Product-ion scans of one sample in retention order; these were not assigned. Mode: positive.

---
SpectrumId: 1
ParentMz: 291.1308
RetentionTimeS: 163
mz_values: [123.0380, 124.0546, 126.0399, 133.0816, 136.0962, 139.0507, 140.0394, 148.0610, 151.0979, 157.0808, 163.0320, 179.0642, 181.0196, 188.0712, 189.0416, 208.0938, 230.1082, 233.0744, 234.0699, 243.0452, 247.1033, 251.0789, 263.1125, 273.1455, 273.1849, 278.0898, 283.1440, 291.1299]
intensity_values: [66, 59, 94, 72, 66, 87, 75, 78, 81, 78, 62, 78, 78, 78, 50, 69, 78, 56, 59, 59, 72, 69, 62, 59, 75, 59, 75, 999]

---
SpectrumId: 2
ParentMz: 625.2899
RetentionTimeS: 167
mz_values: [333.7607, 344.8643, 449.1083, 505.8194, 517.9326, 519.7122, 535.6691, 535.8485, 565.2803, 567.3401, 623.2196, 625.2854]
intensity_values: [46, 51, 46, 44, 51, 46, 44, 51, 53, 44, 56, 999]

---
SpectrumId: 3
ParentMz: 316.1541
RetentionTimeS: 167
mz_values: [133.0878, 149.0589, 150.0659, 160.0540, 164.0757, 173.0783, 186.0858, 209.0988, 210.8216, 219.1201, 230.1189, 231.1136, 233.0733, 234.0729, 238.0991, 241.1366, 249.0296, 250.0880, 252.0790, 261.1356, 263.0964, 274.1411, 294.7365, 305.1595, 305.6660, 313.0478, 314.1445, 314.2767]
intensity_values: [325, 554, 566, 301, 265, 325, 241, 289, 241, 253, 566, 277, 241, 253, 253, 241, 241, 277, 277, 506, 301, 313, 301, 999, 277, 265, 686, 253]

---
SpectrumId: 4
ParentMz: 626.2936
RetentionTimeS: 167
mz_values: [155.0681, 316.8584, 360.0434, 393.2015, 449.8544, 503.8093, 513.0665, 517.7244, 562.7512, 568.0269, 592.1110, 626.2864]
intensity_values: [147, 147, 154, 161, 161, 154, 127, 127, 127, 127, 127, 999]

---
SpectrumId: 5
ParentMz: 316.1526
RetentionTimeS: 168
mz_values: [105.0294, 125.0685, 133.0867, 134.0903, 144.0818, 148.0536, 149.0606, 150.0658, 164.0832, 183.0824, 186.0887, 187.0908, 191.0409, 221.1139, 230.1109, 252.1230, 261.1340, 262.1329, 263.1510, 274.1315, 284.0593, 291.1294, 298.0838, 305.1568, 307.1170, 314.1337, 314.2095, 316.1494]
intensity_values: [41, 28, 103, 25, 25, 23, 84, 27, 24, 22, 23, 22, 23, 23, 43, 27, 23, 25, 28, 26, 29, 22, 22, 69, 27, 47, 22, 999]

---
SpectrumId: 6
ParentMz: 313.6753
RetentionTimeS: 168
mz_values: [99.0445, 111.0464, 125.0374, 129.0501, 133.0859, 139.0482, 149.0587, 173.8693, 175.0931, 183.0784, 184.0817, 186.0860, 188.0765, 207.0511, 208.1005, 209.0786, 216.0787, 219.1288, 230.1116, 247.1036, 252.1261, 261.1396, 269.1124, 293.0151, 294.1637, 296.1476, 305.1589, 311.1930]
intensity_values: [156, 106, 131, 318, 121, 136, 257, 111, 116, 116, 111, 121, 106, 182, 298, 121, 141, 131, 313, 121, 303, 146, 121, 116, 373, 121, 999, 136]

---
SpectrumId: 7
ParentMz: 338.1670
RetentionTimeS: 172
mz_values: [133.0863, 155.0701, 161.0667, 173.0790, 177.1122, 197.1065, 208.0778, 208.1036, 219.1237, 221.1376, 230.1178, 231.1165, 241.1319, 252.1266, 259.1119, 261.1308, 274.1416, 303.1436, 305.1568, 306.2084, 327.1707, 327.6736, 328.1738, 335.1555, 335.6561, 336.1564, 336.6582, 338.1630]
intensity_values: [36, 28, 14, 13, 36, 13, 14, 19, 31, 19, 19, 20, 18, 54, 12, 16, 29, 28, 28, 14, 316, 150, 50, 20, 130, 51, 16, 999]

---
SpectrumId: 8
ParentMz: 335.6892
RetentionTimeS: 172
mz_values: [111.0433, 133.0847, 145.0190, 151.0978, 177.1109, 189.0446, 208.1018, 225.0843, 230.1128, 233.0693, 241.1314, 252.1278, 259.1194, 263.1560, 274.1403, 283.1431, 296.1549, 305.1548, 313.1377, 316.1819, 316.6824, 324.7014, 325.6905, 327.1721, 327.6740, 328.1687, 328.6769, 331.2084]
intensity_values: [60, 77, 55, 51, 91, 136, 194, 60, 176, 122, 52, 219, 60, 56, 83, 73, 58, 126, 58, 197, 360, 59, 59, 999, 462, 126, 74, 49]

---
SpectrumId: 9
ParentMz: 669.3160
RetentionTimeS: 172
mz_values: [176.0810, 331.2120, 458.4166, 638.0422, 669.3090]
intensity_values: [30, 32, 37, 34, 999]

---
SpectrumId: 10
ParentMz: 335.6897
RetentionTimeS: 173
mz_values: [99.0434, 113.0393, 119.0050, 133.0853, 174.0844, 177.1096, 195.1212, 196.1000, 197.1120, 208.0986, 230.1136, 251.0743, 252.1259, 261.1318, 263.1531, 274.1372, 296.1562, 303.1435, 305.1559, 316.1815, 316.6815, 324.6931, 325.1942, 326.1909, 327.1725, 327.6726, 328.1740, 331.1737]
intensity_values: [104, 41, 41, 139, 62, 62, 57, 42, 65, 106, 168, 51, 140, 53, 45, 65, 45, 51, 62, 270, 97, 66, 56, 66, 999, 361, 155, 101]

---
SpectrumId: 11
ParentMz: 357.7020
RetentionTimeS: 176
mz_values: [133.0862, 177.1116, 178.1169, 208.0990, 219.1248, 230.1152, 240.1257, 241.1362, 252.1277, 263.1449, 274.1414, 285.1609, 296.1523, 305.1572, 331.1723, 338.1928, 338.6954, 339.1976, 346.7093, 347.2043, 349.1856, 349.6866, 350.1878, 350.6898]
intensity_values: [72, 41, 31, 39, 30, 80, 35, 52, 98, 32, 45, 31, 57, 79, 30, 268, 180, 43, 179, 59, 999, 300, 82, 42]

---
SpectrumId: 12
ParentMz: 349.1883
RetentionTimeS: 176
mz_values: [133.0867, 164.0778, 175.0934, 177.1101, 185.1143, 186.0896, 208.1004, 217.1027, 219.1198, 230.1122, 241.1376, 252.1292, 259.1118, 261.1317, 263.1512, 274.1417, 285.1615, 288.1487, 296.1572, 305.1594, 318.1676, 327.1702, 338.1935, 338.6964, 339.2011, 346.7133, 347.1700, 349.1861]
intensity_values: [210, 81, 109, 117, 832, 67, 208, 72, 195, 293, 121, 179, 91, 77, 69, 196, 119, 65, 129, 202, 65, 103, 999, 505, 140, 88, 95, 758]

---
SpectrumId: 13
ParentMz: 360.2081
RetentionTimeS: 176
mz_values: [111.0455, 133.0856, 163.0757, 186.0861, 208.1005, 219.1210, 230.1133, 252.1248, 261.1309, 263.1501, 274.1414, 296.1530, 303.1385, 305.1573, 331.1765, 347.1721, 349.1843, 349.6860, 350.1866, 350.6843, 357.6692, 358.1706, 358.2032]
intensity_values: [45, 100, 32, 74, 53, 38, 119, 179, 42, 34, 65, 69, 48, 45, 44, 59, 999, 509, 108, 35, 182, 83, 32]

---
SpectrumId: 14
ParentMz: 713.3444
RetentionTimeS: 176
mz_values: [196.9921, 203.0626, 235.0077, 453.4500, 507.2915, 617.5644, 638.1078, 639.6656, 669.2703, 711.3412, 713.3345]
intensity_values: [41, 45, 43, 43, 41, 60, 50, 43, 47, 32, 999]

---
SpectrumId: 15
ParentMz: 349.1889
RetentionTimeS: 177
mz_values: [111.0449, 113.0605, 133.0851, 177.1116, 185.1141, 186.1167, 196.1064, 197.1076, 208.1018, 219.1261, 230.1135, 241.1365, 252.1273, 261.1296, 274.1407, 287.1448, 294.1687, 296.1532, 305.1611, 318.1710, 338.1939, 338.6959, 339.1943, 339.7009, 346.7104, 347.1674, 347.2015, 349.1852]
intensity_values: [130, 127, 572, 224, 887, 177, 138, 182, 367, 252, 484, 258, 213, 107, 127, 112, 104, 239, 343, 122, 981, 744, 252, 205, 114, 112, 107, 999]

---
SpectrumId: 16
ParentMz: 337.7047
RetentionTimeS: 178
mz_values: [133.0852, 144.0765, 155.0978, 175.0996, 177.1105, 188.1030, 197.1123, 199.1278, 210.1172, 219.1200, 221.1420, 232.1319, 241.1359, 243.1517, 254.1464, 265.1659, 276.1547, 283.1731, 285.1591, 307.1734, 318.1945, 318.6975, 326.7106, 327.2023, 329.1868, 329.6880, 330.1891, 337.7048]
intensity_values: [147, 60, 60, 51, 187, 138, 67, 69, 117, 153, 48, 103, 105, 57, 63, 87, 111, 55, 66, 100, 281, 148, 96, 55, 999, 178, 81, 94]

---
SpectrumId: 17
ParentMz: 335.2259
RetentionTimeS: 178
mz_values: [111.0465, 133.0871, 143.1218, 163.0308, 175.0956, 177.1135, 187.1127, 188.1029, 210.1172, 218.1002, 219.1195, 221.1425, 227.1173, 230.1384, 232.1285, 233.0704, 241.1372, 243.1507, 274.1729, 277.0876, 287.0395, 318.1933, 318.6974, 324.6813, 326.7017, 329.1878, 329.6866, 330.1914]
intensity_values: [106, 217, 55, 81, 81, 127, 60, 72, 173, 81, 141, 62, 62, 55, 169, 83, 99, 116, 106, 69, 58, 640, 153, 58, 79, 999, 317, 79]

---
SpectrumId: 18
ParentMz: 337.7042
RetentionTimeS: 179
mz_values: [100.0511, 133.0868, 144.0795, 145.0236, 166.0912, 175.0975, 177.1143, 188.1019, 189.1013, 210.1167, 217.1028, 219.1288, 221.1397, 232.1303, 239.1517, 241.1355, 243.1536, 250.0438, 251.9242, 254.1407, 272.1146, 276.1536, 299.6718, 318.1952, 318.6932, 319.6992, 329.1874, 329.6887]
intensity_values: [72, 295, 123, 107, 198, 123, 107, 142, 64, 174, 72, 67, 153, 214, 67, 153, 67, 64, 67, 190, 64, 121, 64, 300, 177, 64, 999, 522]

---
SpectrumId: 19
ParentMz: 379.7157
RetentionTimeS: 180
mz_values: [99.0439, 133.0862, 177.1121, 208.0990, 219.1204, 230.1142, 252.1250, 263.1497, 274.1396, 285.1585, 296.1534, 305.1597, 307.1802, 347.1680, 349.1836, 360.2063, 360.7076, 361.2120, 368.7185, 369.2222, 371.1983, 371.7016, 372.1987, 375.2020]
intensity_values: [30, 72, 37, 40, 41, 37, 38, 35, 82, 46, 38, 30, 31, 31, 66, 204, 102, 44, 185, 136, 999, 271, 121, 33]

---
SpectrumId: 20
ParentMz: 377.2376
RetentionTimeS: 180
mz_values: [99.0437, 133.0854, 177.1143, 230.1127, 252.1282, 263.1551, 274.1368, 296.1533, 305.1597, 318.1640, 349.1834, 357.1664, 360.2066, 360.7090, 361.2087, 368.7191, 369.2229, 369.7209, 371.1975, 371.6991, 372.1999, 375.2029, 377.2355]
intensity_values: [38, 72, 47, 60, 73, 36, 44, 70, 40, 53, 55, 32, 552, 220, 65, 389, 131, 48, 999, 308, 32, 40, 54]

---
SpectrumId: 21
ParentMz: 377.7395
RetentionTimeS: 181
mz_values: [99.0439, 133.0858, 208.1004, 230.1132, 241.1399, 252.1280, 261.1284, 263.1509, 274.1384, 285.1642, 296.1527, 303.1411, 305.1595, 318.1659, 331.1713, 347.1671, 349.1847, 360.2073, 360.7073, 361.2117, 368.7186, 369.2221, 369.7211, 371.1980, 371.6992, 372.2023]
intensity_values: [61, 97, 41, 42, 46, 88, 34, 40, 41, 37, 44, 38, 37, 38, 31, 33, 76, 588, 152, 73, 299, 110, 64, 999, 369, 150]

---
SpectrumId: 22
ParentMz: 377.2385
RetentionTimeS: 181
mz_values: [133.0860, 177.1116, 230.1135, 252.1257, 263.1465, 274.1398, 296.1497, 347.1680, 349.1824, 360.2068, 360.7094, 361.2110, 368.7192, 369.2214, 369.7209, 371.1975, 371.7000, 372.2027, 377.2332]
intensity_values: [81, 39, 50, 70, 44, 48, 59, 36, 32, 507, 196, 69, 433, 134, 45, 999, 280, 43, 43]

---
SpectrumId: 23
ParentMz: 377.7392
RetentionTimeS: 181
mz_values: [99.0444, 133.0869, 230.1136, 252.1249, 263.1487, 274.1376, 296.1520, 303.1404, 305.1551, 318.1652, 347.1724, 349.1871, 360.2060, 360.7093, 361.2112, 368.7186, 369.2197, 369.7236, 371.1971, 371.6988, 372.2032, 375.2030]
intensity_values: [31, 91, 63, 75, 42, 66, 49, 31, 38, 35, 33, 54, 550, 229, 46, 392, 173, 41, 999, 294, 51, 32]

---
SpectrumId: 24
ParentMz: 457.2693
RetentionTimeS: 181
mz_values: [113.0035, 133.0856, 162.0877, 184.1061, 200.1016, 201.2309, 219.1230, 241.1397, 283.1722, 294.1667, 316.1828, 325.1865, 369.7159, 384.9037, 404.7297, 405.0094, 413.2411, 413.7302, 426.2423, 435.2574, 435.7643, 446.2449, 446.7477, 447.7400, 454.2260, 454.6786, 454.7596, 457.2659]
intensity_values: [76, 96, 80, 73, 76, 93, 66, 83, 76, 66, 66, 73, 90, 96, 80, 70, 106, 80, 76, 76, 73, 129, 73, 73, 149, 70, 80, 999]

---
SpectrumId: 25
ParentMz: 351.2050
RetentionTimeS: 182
mz_values: [133.0852, 144.0760, 145.0836, 146.0887, 164.1088, 166.0891, 177.1110, 188.1037, 199.0932, 199.1223, 210.1158, 221.1394, 232.1290, 243.1490, 254.1456, 258.0961, 265.1660, 276.1577, 309.1905, 311.1932, 338.4114, 340.2091, 340.7108, 341.2109, 347.1780, 348.7224, 349.2167, 351.2008]
intensity_values: [568, 194, 72, 62, 77, 178, 292, 199, 65, 98, 111, 333, 178, 111, 124, 62, 83, 62, 72, 77, 65, 699, 511, 103, 80, 111, 134, 999]

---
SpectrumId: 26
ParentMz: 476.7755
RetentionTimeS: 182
mz_values: [102.0637, 133.0872, 134.0904, 175.0958, 199.1045, 228.1251, 251.8928, 283.1808, 287.1506, 287.8113, 327.2225, 329.9218, 424.7413, 432.2065, 446.2352, 454.2183, 455.2256, 457.2663, 457.7599, 458.2840, 465.7763, 466.2904, 466.7808, 468.2538, 468.7596, 469.2619, 470.2671, 476.7699]
intensity_values: [165, 188, 165, 180, 165, 255, 180, 248, 233, 240, 203, 218, 180, 180, 173, 180, 173, 841, 503, 173, 255, 315, 285, 999, 496, 398, 248, 323]

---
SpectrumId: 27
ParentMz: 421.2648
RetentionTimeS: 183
mz_values: [133.0872, 151.0979, 186.0870, 210.1234, 272.1624, 274.1367, 284.1297, 304.1454, 305.1552, 307.6818, 315.6808, 329.6977, 347.1903, 375.1938, 393.2007, 393.7140, 401.1917, 404.2325, 404.7317, 410.2515, 412.7469, 413.2414, 413.7491, 415.2235, 415.4950, 415.7233, 416.2394, 421.2612]
intensity_values: [70, 86, 93, 83, 137, 73, 83, 89, 102, 77, 77, 73, 83, 153, 83, 73, 77, 313, 300, 73, 702, 233, 207, 999, 83, 223, 118, 220]

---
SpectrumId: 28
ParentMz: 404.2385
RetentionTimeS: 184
mz_values: [133.0873, 177.1133, 195.1166, 208.1014, 219.1249, 221.1412, 241.1323, 252.1279, 263.1507, 274.1398, 275.1515, 285.1671, 296.1555, 305.1605, 307.1762, 331.1750, 349.1782, 371.2502, 375.2022, 391.1910, 393.2102, 393.7133, 394.2152, 394.7112, 401.1972, 401.7206, 402.2168, 402.7283]
intensity_values: [151, 124, 43, 49, 73, 64, 81, 69, 51, 99, 35, 48, 54, 83, 91, 38, 39, 54, 55, 108, 999, 509, 185, 70, 104, 192, 146, 143]

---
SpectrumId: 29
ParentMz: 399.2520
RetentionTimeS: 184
mz_values: [133.0862, 230.1122, 252.1266, 274.1400, 296.1534, 349.1841, 382.2206, 382.7210, 383.2236, 390.7340, 391.1957, 391.2340, 391.7345, 393.2113, 393.7136, 394.2138, 399.2467]
intensity_values: [78, 30, 41, 66, 56, 35, 430, 168, 44, 521, 35, 167, 42, 999, 312, 58, 107]

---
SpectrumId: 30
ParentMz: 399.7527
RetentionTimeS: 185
mz_values: [99.0431, 133.0861, 177.1120, 230.1134, 241.1378, 252.1264, 274.1396, 285.1617, 296.1520, 303.1420, 305.1577, 347.1696, 382.2195, 382.7221, 383.2189, 390.7346, 391.2348, 391.7356, 392.2331, 393.2114, 393.7132, 394.2137, 399.7493]
intensity_values: [33, 136, 33, 35, 49, 56, 78, 40, 67, 36, 69, 49, 365, 190, 45, 531, 276, 65, 33, 999, 464, 101, 53]

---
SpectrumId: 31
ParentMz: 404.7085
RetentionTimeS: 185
mz_values: [111.0457, 133.0854, 177.1123, 208.0980, 213.0734, 252.1246, 261.1296, 274.1404, 283.1755, 296.1541, 303.1371, 329.1656, 331.1646, 332.1837, 349.1882, 349.6967, 379.6754, 391.1897, 393.2098, 393.7123, 394.2149, 394.7165, 401.7242, 402.2227, 402.6945, 402.7300, 403.2036, 404.7034]
intensity_values: [27, 69, 65, 34, 28, 51, 34, 27, 27, 41, 35, 38, 28, 32, 56, 27, 27, 36, 538, 450, 239, 71, 86, 141, 36, 40, 32, 999]

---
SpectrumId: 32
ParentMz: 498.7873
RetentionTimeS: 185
mz_values: [131.0733, 133.0856, 145.0884, 155.0699, 199.0988, 215.1214, 230.1293, 243.1231, 287.1423, 305.1606, 332.1717, 349.1839, 380.1986, 391.9528, 393.2053, 459.2539, 476.7360, 479.2778, 479.7781, 481.2420, 487.7928, 488.2918, 488.7907, 490.2696, 490.7687, 491.2658, 492.2762, 496.3008]
intensity_values: [42, 90, 54, 44, 44, 47, 46, 42, 64, 75, 42, 69, 46, 46, 59, 42, 47, 152, 59, 42, 217, 235, 71, 999, 388, 124, 52, 102]

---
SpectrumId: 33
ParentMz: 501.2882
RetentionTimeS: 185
mz_values: [95.0502, 177.1126, 214.0991, 217.1106, 239.1532, 261.1296, 262.1299, 263.1562, 272.1508, 274.1355, 305.1566, 340.6754, 371.2097, 382.2093, 393.2056, 420.2299, 448.2615, 460.1083, 470.7625, 476.2169, 490.2690, 490.7690, 491.2692, 492.3019, 498.2525, 498.7719, 499.2770, 499.7864]
intensity_values: [114, 173, 105, 143, 160, 181, 101, 118, 110, 110, 186, 127, 198, 110, 160, 127, 101, 101, 110, 101, 999, 877, 354, 114, 401, 502, 287, 114]

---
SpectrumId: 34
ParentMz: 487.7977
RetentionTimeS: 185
mz_values: [111.0413, 133.0863, 137.0558, 144.0772, 155.0711, 210.1149, 239.1218, 239.1447, 243.1258, 250.1446, 294.1736, 296.1512, 304.1351, 305.1529, 305.6730, 347.2312, 349.6918, 386.4773, 423.2144, 427.2695, 451.2259, 468.3543, 471.2846, 479.2763, 479.7834, 480.2799, 481.2726, 487.7963]
intensity_values: [85, 181, 89, 109, 113, 105, 117, 97, 97, 85, 125, 93, 109, 101, 101, 101, 89, 101, 93, 93, 89, 89, 89, 999, 250, 141, 117, 508]

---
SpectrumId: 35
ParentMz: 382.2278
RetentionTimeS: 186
mz_values: [133.0860, 166.0921, 177.1127, 188.1026, 197.1121, 210.1170, 219.1229, 232.1305, 239.1484, 241.1358, 254.1417, 263.1494, 276.1552, 285.1647, 307.1711, 351.2074, 360.2089, 362.2202, 362.7249, 363.2284, 370.7346, 371.1979, 371.2303, 371.7034, 372.2205, 373.2133, 373.7163, 374.2140]
intensity_values: [352, 121, 186, 72, 80, 140, 164, 113, 69, 188, 129, 151, 72, 125, 60, 63, 57, 60, 90, 60, 98, 360, 110, 147, 61, 999, 445, 102]

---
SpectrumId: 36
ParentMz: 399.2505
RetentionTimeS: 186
mz_values: [99.0435, 111.0438, 133.0863, 177.1116, 208.0996, 226.0908, 239.1464, 252.1259, 259.0777, 261.1362, 263.1467, 274.1408, 293.6760, 296.1513, 308.1775, 334.9751, 357.1727, 371.2260, 382.2198, 382.7232, 390.7312, 391.1877, 391.2332, 391.7354, 393.2113, 393.7125, 394.1985, 394.2352]
intensity_values: [92, 94, 175, 135, 61, 66, 81, 125, 61, 61, 102, 64, 102, 104, 66, 61, 112, 69, 511, 112, 653, 64, 292, 61, 999, 297, 119, 66]

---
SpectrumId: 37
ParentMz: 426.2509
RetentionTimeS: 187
mz_values: [99.0414, 111.0430, 125.0597, 129.0756, 133.0864, 177.1134, 188.1038, 197.1092, 199.1296, 219.1161, 243.1455, 254.1412, 262.1398, 263.1487, 265.1668, 274.1360, 340.6790, 349.1821, 393.2048, 404.2254, 415.2234, 415.7200, 416.2278, 416.7143, 423.2183, 423.7020, 423.7415, 424.2459]
intensity_values: [135, 259, 124, 129, 233, 233, 197, 331, 166, 212, 166, 140, 135, 207, 274, 145, 140, 166, 145, 161, 999, 342, 471, 171, 202, 259, 181, 300]

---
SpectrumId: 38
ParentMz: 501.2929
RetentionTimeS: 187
mz_values: [97.0277, 111.0439, 133.0847, 177.1122, 180.1006, 189.0469, 199.0992, 200.1071, 206.1110, 243.1227, 287.1516, 306.1610, 307.1715, 316.6778, 360.2049, 365.1408, 375.1890, 382.2230, 448.2628, 479.2777, 479.7827, 490.2658, 490.7739, 491.2746, 498.7735, 498.7850, 499.2839, 501.2897]
intensity_values: [58, 118, 123, 84, 39, 44, 39, 39, 42, 51, 67, 41, 69, 42, 51, 44, 62, 104, 59, 80, 58, 182, 61, 64, 72, 59, 62, 999]

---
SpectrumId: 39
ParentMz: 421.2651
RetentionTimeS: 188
mz_values: [133.0856, 177.1114, 241.1361, 252.1249, 274.1405, 296.1538, 318.1648, 393.2103, 404.2326, 404.7350, 412.7468, 413.2477, 413.7488, 415.2242, 415.7265, 416.2278, 421.2600]
intensity_values: [113, 36, 31, 34, 41, 43, 46, 43, 437, 134, 772, 298, 108, 999, 345, 78, 221]

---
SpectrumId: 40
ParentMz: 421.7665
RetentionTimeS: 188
mz_values: [99.0438, 111.0433, 133.0857, 144.0771, 155.0704, 177.1108, 274.1376, 296.1525, 305.1512, 331.1729, 349.1837, 375.1948, 391.1952, 393.2121, 404.2322, 404.7343, 405.2357, 412.7465, 413.2458, 413.7455, 414.2485, 415.2244, 415.7250, 416.2241]
intensity_values: [38, 56, 110, 33, 33, 38, 30, 44, 66, 48, 35, 45, 34, 67, 458, 229, 50, 800, 270, 76, 31, 999, 521, 150]

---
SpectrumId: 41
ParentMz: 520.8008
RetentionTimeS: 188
mz_values: [111.0423, 133.0856, 177.1135, 243.1269, 283.1753, 305.1549, 349.1835, 350.1842, 360.2017, 393.2066, 429.2191, 437.2360, 437.7461, 498.2600, 498.7639, 501.2919, 501.7961, 502.2931, 509.8051, 510.3058, 510.8055, 512.2807, 512.7847, 513.2804, 513.7829, 518.3165, 518.8244, 520.7957]
intensity_values: [70, 68, 74, 127, 66, 89, 102, 70, 98, 115, 81, 72, 91, 74, 93, 219, 178, 89, 542, 264, 128, 999, 512, 178, 76, 213, 140, 759]

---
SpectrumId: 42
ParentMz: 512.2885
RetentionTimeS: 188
mz_values: [113.0584, 133.0849, 134.0907, 173.0733, 177.1152, 195.1215, 239.1535, 243.1227, 276.1669, 305.1541, 309.1808, 349.1830, 392.2125, 431.4215, 437.2393, 461.2445, 468.2542, 468.7594, 481.2506, 490.7695, 495.1935, 500.8076, 501.2890, 501.7941, 502.2892, 502.8037, 509.8026, 510.3141]
intensity_values: [121, 497, 112, 112, 172, 135, 167, 153, 116, 376, 130, 167, 126, 121, 191, 167, 121, 126, 167, 130, 116, 139, 999, 623, 186, 200, 920, 850]

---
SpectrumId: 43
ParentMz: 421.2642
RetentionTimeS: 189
mz_values: [133.0862, 144.0755, 175.0933, 177.1124, 230.1093, 252.1293, 274.1384, 296.1554, 303.1426, 318.1729, 340.1833, 371.1953, 375.2031, 391.1914, 393.2148, 404.2316, 404.7341, 405.2364, 412.7475, 413.2490, 413.7495, 414.2447, 415.2256, 415.7278, 416.2286, 416.7244, 419.2199, 421.2611]
intensity_values: [44, 35, 36, 66, 57, 51, 35, 39, 47, 46, 44, 47, 35, 53, 68, 500, 185, 72, 714, 368, 79, 57, 999, 348, 79, 49, 37, 91]

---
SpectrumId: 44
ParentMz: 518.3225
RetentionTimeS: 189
mz_values: [103.0402, 133.0847, 155.0696, 163.0283, 195.1211, 217.1048, 243.1220, 305.1580, 316.1901, 321.1288, 349.1879, 366.1543, 375.1375, 393.2078, 409.1855, 488.2811, 498.2626, 498.7535, 501.2927, 501.7920, 502.2904, 509.8017, 510.3064, 510.8095, 512.2819, 512.7784, 513.2850, 513.7881]
intensity_values: [70, 127, 124, 76, 82, 127, 95, 152, 76, 101, 82, 70, 101, 124, 127, 73, 86, 82, 482, 225, 82, 872, 457, 111, 999, 358, 162, 86]

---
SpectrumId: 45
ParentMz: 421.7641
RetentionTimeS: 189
mz_values: [99.0451, 100.0480, 133.0862, 149.0231, 177.1123, 221.1438, 252.1283, 263.1526, 265.1257, 274.1456, 296.1471, 303.1398, 306.1601, 307.1743, 315.6823, 318.1581, 340.1828, 347.1663, 349.1792, 391.1964, 404.2328, 404.7366, 412.7470, 413.2441, 413.7491, 415.2254, 415.7260, 416.2289]
intensity_values: [85, 98, 153, 63, 109, 81, 74, 94, 59, 105, 63, 79, 72, 79, 59, 109, 107, 59, 61, 166, 415, 129, 739, 402, 190, 999, 407, 83]

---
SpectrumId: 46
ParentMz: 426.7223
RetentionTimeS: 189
mz_values: [133.0873, 204.1209, 208.0969, 219.1173, 221.1430, 232.0608, 285.1616, 294.1124, 296.1557, 307.1802, 309.6627, 317.1666, 319.1702, 321.1980, 337.1000, 347.1759, 379.2613, 405.2338, 415.2243, 415.7255, 416.2294, 416.7245, 418.0851, 421.8906, 423.7366, 424.7342, 425.2206, 426.7166]
intensity_values: [219, 119, 134, 109, 124, 109, 109, 109, 109, 129, 104, 149, 129, 119, 104, 114, 149, 129, 572, 552, 249, 114, 124, 139, 393, 239, 174, 999]

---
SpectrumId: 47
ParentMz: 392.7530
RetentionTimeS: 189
mz_values: [124.0812, 133.0870, 155.1004, 166.0872, 177.1128, 188.1018, 199.1250, 210.1181, 219.1200, 221.1389, 230.1494, 232.1290, 241.1337, 243.1499, 254.1415, 263.1547, 265.1653, 276.1555, 296.1480, 309.1871, 321.1196, 362.2183, 382.2220, 383.2223, 384.2388, 384.7361, 385.2341, 392.7478]
intensity_values: [111, 694, 93, 270, 413, 172, 183, 349, 90, 288, 97, 237, 93, 219, 395, 165, 298, 90, 90, 119, 101, 158, 155, 126, 999, 485, 284, 719]

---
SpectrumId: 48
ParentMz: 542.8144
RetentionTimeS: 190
mz_values: [113.0599, 133.0860, 134.0890, 177.1142, 195.1230, 243.1253, 261.1333, 287.1517, 305.1580, 349.1805, 393.2101, 415.1950, 433.2025, 481.2555, 520.2657, 523.3049, 523.8083, 524.3078, 531.8179, 532.3181, 532.8214, 534.2959, 534.7958, 535.3000, 535.7986, 540.3307, 540.8315, 542.8069]
intensity_values: [48, 157, 44, 47, 55, 63, 68, 55, 114, 71, 49, 47, 49, 50, 60, 156, 127, 55, 454, 359, 157, 999, 461, 284, 60, 299, 148, 931]

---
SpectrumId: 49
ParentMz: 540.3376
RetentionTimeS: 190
mz_values: [133.0851, 177.1127, 199.1031, 243.1268, 261.1284, 305.1596, 327.1905, 349.1814, 393.2044, 415.1943, 459.7634, 477.2245, 509.7982, 512.2927, 520.2744, 520.7758, 521.2558, 523.3063, 523.8036, 524.3035, 531.8196, 532.3190, 532.8183, 534.2979, 534.7966, 535.2968, 535.8028, 540.3300]
intensity_values: [196, 134, 60, 76, 77, 93, 58, 60, 131, 85, 51, 51, 54, 54, 77, 62, 54, 156, 133, 106, 835, 445, 123, 999, 538, 169, 57, 452]

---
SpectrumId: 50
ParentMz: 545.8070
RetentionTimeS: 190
mz_values: [111.0434, 133.0851, 155.0719, 177.1130, 195.1178, 217.1059, 261.1325, 287.1540, 294.1671, 305.1546, 349.1792, 350.1859, 371.2278, 393.2069, 437.2368, 463.2490, 503.2370, 512.2595, 534.2955, 534.7972, 535.2976, 535.8024, 536.3119, 542.2783, 542.8061, 543.3076, 543.8085, 544.3041]
intensity_values: [94, 233, 87, 104, 79, 106, 104, 87, 77, 108, 123, 79, 87, 119, 106, 148, 85, 77, 999, 702, 260, 114, 85, 302, 889, 880, 402, 112]

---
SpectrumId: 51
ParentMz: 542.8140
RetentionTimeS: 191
mz_values: [99.0422, 111.0455, 133.0854, 134.0922, 177.1130, 261.1339, 283.1673, 287.1512, 305.1594, 349.1829, 393.2107, 437.2346, 482.2725, 520.2678, 520.7723, 523.3012, 523.7999, 524.3080, 531.8179, 532.3216, 532.8243, 534.2961, 534.7995, 535.2980, 535.8135, 540.3348, 540.8319, 542.8062]
intensity_values: [72, 70, 219, 67, 78, 75, 65, 71, 133, 61, 81, 110, 61, 68, 64, 219, 78, 130, 496, 325, 55, 999, 444, 149, 67, 441, 248, 896]

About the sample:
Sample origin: Homo sapiens
Acquired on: maXis
Sample: material: skin swab
Title: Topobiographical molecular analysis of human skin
